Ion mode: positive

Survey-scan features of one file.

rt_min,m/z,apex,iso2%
0.90,138.053,3.6e2,-
0.92,293.061,5.7e2,-
0.92,263.015,3.8e2,-
0.93,116.069,3.8e2,-
0.94,381.066,3.0e3,-
0.94,382.076,7.9e2,-
0.94,383.077,6.4e2,-
0.94,365.102,5.0e2,-
0.94,343.124,2.2e2,-
0.94,1065.312,1.6e2,-
0.94,724.201,9.8e1,-
0.94,1407.426,8.8e1,-
0.94,712.191,8.6e1,-
0.94,261.038,8.5e1,-
0.95,543.130,5.4e2,16
0.95,325.110,3.5e2,-
0.95,127.038,1.9e2,-
0.95,738.148,1.8e2,-
0.95,490.179,1.5e2,-
0.95,145.050,1.4e2,-
0.95,576.097,1.0e2,-
0.95,335.063,1.0e2,-
0.95,279.048,9.3e1,-
0.95,475.173,8.7e1,-
0.95,163.061,8.4e1,-
0.95,541.132,8.1e1,-
0.95,558.086,7.7e1,-
0.95,667.169,6.8e1,-
0.96,348.067,5.4e2,-
0.96,276.118,4.0e2,-
0.96,277.109,1.6e2,-
0.96,514.125,1.5e2,-
0.96,664.113,1.3e2,-
0.96,396.032,9.3e1,-
0.96,837.126,6.0e1,-
0.96,836.123,5.5e1,-
0.96,275.993,6.8e1,-
0.98,517.004,5.7e1,-
1.11,247.045,5.6e1,-
1.17,276.119,6.1e1,-
1.29,118.085,1.4e2,-
1.30,484.118,1.4e2,-
1.31,348.069,5.0e2,-
1.35,185.008,1.1e2,-
1.42,150.058,1.1e2,-
1.43,133.033,7.5e1,-
1.47,227.019,1.2e2,-
1.47,242.992,9.0e1,-
1.48,169.013,2.0e2,-
1.48,242.989,1.3e2,-
1.48,449.973,1.0e2,-
1.48,462.978,8.1e1,-
1.48,125.024,6.5e1,-
1.48,450.982,6.2e1,-
1.48,113.023,6.0e1,-
1.48,143.037,5.9e1,-
1.49,337.088,1.4e2,-
1.50,393.981,2.6e2,-
1.50,437.971,2.1e2,-
1.50,438.978,1.6e2,33
1.50,111.009,6.2e1,-
1.50,157.016,5.8e1,-
1.51,139.002,1.7e2,-
1.51,129.018,1.7e2,-
1.51,215.017,1.2e2,-
1.69,123.043,2.3e2,-
1.69,165.054,2.1e2,-
1.71,141.959,6.3e1,-
1.82,322.083,1.1e2,-
1.84,332.132,1.3e2,-
1.84,113.035,8.1e1,-
1.89,182.078,5.2e2,-
1.89,165.053,4.0e2,3
1.89,613.156,3.3e2,-
1.89,136.075,2.1e2,-
1.89,147.044,1.0e2,-
1.89,123.044,9.1e1,-
1.89,307.077,3.3e2,-
1.89,484.110,1.1e2,-
1.89,308.084,8.1e1,-
1.89,101.023,7.6e1,-
1.90,355.073,5.6e1,-
1.98,132.100,3.1e2,-
2.00,136.061,2.4e2,-
2.05,152.056,9.1e1,-
2.05,284.101,6.8e1,-
2.05,133.104,5.7e1,-
2.20,261.146,6.8e1,-
2.31,538.125,5.7e1,-
2.49,130.967,5.6e1,-
2.55,167.090,1.6e2,-
2.55,121.083,1.2e2,-
2.56,120.076,6.2e2,-
2.56,121.085,9.6e1,-
2.65,384.113,8.0e1,-
2.71,220.117,3.3e2,-
2.71,242.100,7.5e1,-
2.75,219.134,8.3e1,-
2.86,259.043,8.6e1,-
2.86,219.049,7.5e1,-
